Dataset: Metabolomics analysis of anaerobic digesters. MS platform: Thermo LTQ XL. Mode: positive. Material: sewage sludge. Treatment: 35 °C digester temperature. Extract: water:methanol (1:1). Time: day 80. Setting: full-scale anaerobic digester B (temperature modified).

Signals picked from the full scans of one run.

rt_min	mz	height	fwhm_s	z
18.62	140.002	3.9e5	6	-
18.63	330.336	1.4e4	34	-
18.63	158.985	1.3e4	17	-
18.65	199.001	1.0e4	8	-
18.65	524.307	8.9e3	15	-
18.66	98.975	1.5e4	22	-
18.66	87.091	9.7e3	12	-
18.69	325.073	2.1e4	16	-
18.69	200.042	1.2e4	6	-
18.69	568.332	9.1e3	10	-
18.71	81.044	8.2e3	8	-
18.71	256.945	7.9e3	11	-
18.72	200.027	1.6e4	22	-
18.72	166.114	1.3e4	14	-
18.72	104.107	9.9e3	15	-
18.74	140.002	4.0e5	6	-
18.74	326.066	1.6e4	48	-
18.75	268.103	1.2e4	11	-
18.77	118.086	2.3e4	6	-
18.77	109.076	8.0e3	26	-
18.78	114.091	1.5e4	23	-
18.78	193.142	8.0e3	12	-
18.78	184.045	7.9e3	7	-
18.80	384.082	2.2e4	69	-
18.80	268.099	1.5e4	7	-
18.80	98.975	1.4e4	5	-
18.80	65.019	1.2e4	46	-
18.81	117.113	1.2e4	13	-
18.81	326.069	1.1e4	13	-
18.84	267.171	1.1e4	20	-
18.86	140.001	3.1e5	5	-
18.86	204.995	1.8e4	22	-
18.87	286.105	1.5e4	8	-
18.87	96.921	1.5e4	32	-
18.87	158.985	1.3e4	38	-
18.87	398.002	9.5e3	15	-
18.88	165.109	1.7e5	7	-
18.90	268.097	2.4e4	11	-
18.90	286.107	1.5e4	21	-
18.90	200.019	1.3e4	21	-
18.90	220.021	1.0e4	31	-
18.90	237.979	1.0e4	51	-
18.90	146.099	9.0e3	38	-
18.90	261.131	8.0e3	14	-
18.91	204.141	1.1e4	32	-
18.91	242.087	1.1e4	23	-
18.93	140.001	3.0e5	4	1
18.93	158.012	8.7e4	69	-
18.93	98.975	1.5e4	10	-
18.94	146.094	1.9e4	15	-
18.94	551.355	1.1e4	10	-
18.94	262.981	9.3e3	44	-
18.94	406.202	8.1e3	8	-
18.96	268.103	1.5e4	8	-
18.97	112.896	2.0e4	10	-
18.97	547.403	8.4e3	5	-
18.99	286.121	1.6e4	33	-
18.99	200.027	1.4e4	47	-
19.00	104.992	1.9e4	11	-
19.00	307.488	9.9e3	8	-
19.00	202.027	8.4e3	36	-
19.02	164.140	1.2e4	30	-
19.03	83.060	1.4e4	25	-
19.03	98.975	1.2e4	6	-
19.03	655.380	8.4e3	9	-
19.05	158.996	1.0e5	72	-
19.05	240.999	2.3e4	28	-
19.05	167.110	9.3e3	13	-
19.05	104.106	9.0e3	11	-
19.05	114.892	8.4e3	7	-
19.05	459.351	8.0e3	10	-
19.06	183.047	1.1e4	24	-
19.08	166.114	1.2e4	12	-
19.08	114.893	8.4e3	7	-
19.09	268.099	9.5e3	7	-
19.11	391.284	1.2e4	22	-
19.11	302.305	1.0e4	7	-
19.14	104.992	2.0e4	21	-
19.14	98.975	1.1e4	12	-
19.15	140.001	3.0e5	13	-
19.15	184.045	8.0e3	29	-
19.18	325.073	1.7e4	46	-
19.18	81.044	9.2e3	12	-
19.18	164.079	8.8e3	9	-
19.20	81.988	4.4e4	30	-
19.20	59.061	2.3e4	10	-
19.21	105.042	1.8e4	14	-
19.24	64.015	4.6e5	7	-
19.24	286.118	4.0e4	4	-
19.24	146.093	1.9e4	21	-
19.24	286.121	1.7e4	5	-
19.24	200.018	1.5e4	19	-
19.24	59.047	8.2e3	23	-
19.26	287.117	1.0e5	104	-
19.26	61.047	8.1e3	10	-
19.29	358.368	8.4e3	14	-
19.30	140.001	3.0e5	10	-
19.30	104.107	1.2e4	40	-
19.30	326.067	1.1e4	30	-
19.32	306.263	8.0e3	7	-
19.33	77.071	1.6e4	20	-
19.33	60.057	1.0e4	29	-
19.35	136.940	8.3e4	24	-
19.35	60.063	2.9e4	77	-
19.35	302.305	1.1e4	7	-
19.35	204.141	9.4e3	7	-
19.36	112.895	2.7e4	26	-
19.36	98.975	1.3e4	18	-
19.36	391.284	1.2e4	5	-
19.38	64.015	4.4e5	8	-
19.38	164.106	5.7e4	9	-
19.38	114.091	2.0e4	20	-
19.38	286.120	1.4e4	13	-
19.39	141.005	1.2e4	6	-
19.39	309.098	9.2e3	4	-
19.41	164.106	4.8e4	4	-
19.41	286.107	1.6e4	12	-
19.42	286.122	9.7e3	7	-
19.44	165.109	2.0e5	23	-
19.45	164.118	1.3e4	8	-
19.45	289.113	8.8e3	14	-
19.47	101.071	7.8e4	174	-
19.47	153.090	1.1e4	34	-
19.48	79.991	9.9e3	17	-
19.48	163.132	9.0e3	7	-
19.50	268.097	2.4e4	6	-
19.50	202.027	8.7e3	4	-
19.51	164.107	6.3e4	9	-
19.51	192.141	5.0e4	270	-
19.51	164.104	3.0e4	14	-
19.51	164.116	2.7e4	21	-
19.53	212.086	9.8e3	13	-
19.53	503.376	9.0e3	33	-
19.53	551.354	8.0e3	23	-
19.56	81.044	8.5e3	8	-
19.59	165.109	1.8e5	6	-
19.59	220.021	8.5e3	9	-
19.60	198.950	9.0e3	26	-
19.62	325.073	1.8e4	25	-
19.62	524.306	1.0e4	58	-
19.63	590.426	1.3e4	19	-
19.63	268.102	1.3e4	15	-
19.63	158.985	8.5e3	22	-
19.63	480.279	8.2e3	5	-
19.66	146.099	1.0e4	12	-
19.68	64.015	4.2e5	10	1
19.68	98.975	1.6e4	13	-
19.68	166.113	1.4e4	23	-
19.68	164.080	1.3e4	18	-
19.68	200.027	1.0e4	11	-
19.69	146.094	1.4e4	28	-
19.69	330.336	1.2e4	33	-
19.69	391.284	1.0e4	22	-
19.70	153.090	1.1e4	15	-
19.70	378.321	8.3e3	9	-
19.70	185.021	8.1e3	10	-
19.72	164.107	5.9e4	13	-
19.72	104.992	1.7e4	17	-
19.72	286.122	1.2e4	15	-
19.75	123.089	9.3e3	31	-
19.76	81.988	3.5e4	74	-
19.76	242.087	1.5e4	4	-
19.76	195.123	9.1e3	7	-
19.76	104.107	8.1e3	28	-
19.78	112.896	2.0e4	15	-
19.78	124.095	1.3e4	12	-
19.78	165.115	1.1e4	13	-
19.78	256.952	9.4e3	11	-
19.82	60.057	8.9e3	27	-
19.84	80.993	9.1e3	11	-
19.87	165.109	1.9e5	4	-
19.87	183.047	1.3e4	13	-
19.87	455.348	1.2e4	39	-
19.87	240.999	1.2e4	60	-
19.88	64.015	4.5e5	9	-
19.88	287.117	1.1e5	31	1
19.88	237.979	1.3e4	20	-
19.88	480.279	8.9e3	22	-
19.88	109.076	8.4e3	41	-
19.91	164.106	4.9e4	9	-
19.91	268.103	1.3e4	34	-
19.91	326.067	1.2e4	32	-
19.91	184.045	8.6e3	6	-
19.93	167.110	1.1e4	9	-
19.98	104.992	1.7e4	27	-
19.98	165.965	8.4e3	13	-
19.99	370.295	1.6e4	12	-
19.99	267.172	8.8e3	14	-
20.00	164.079	9.9e3	13	-
20.00	414.954	7.9e3	5	-
20.04	242.087	1.3e4	7	-
20.04	158.984	8.6e3	7	-
20.04	411.321	8.0e3	13	-
20.05	64.015	4.2e5	14	1
20.05	326.067	1.4e4	13	-
20.06	181.028	2.8e5	21	-
20.06	120.966	4.2e4	119	-
20.06	105.042	1.5e4	20	-
20.06	213.934	1.1e4	46	-
20.06	218.996	1.0e4	15	-
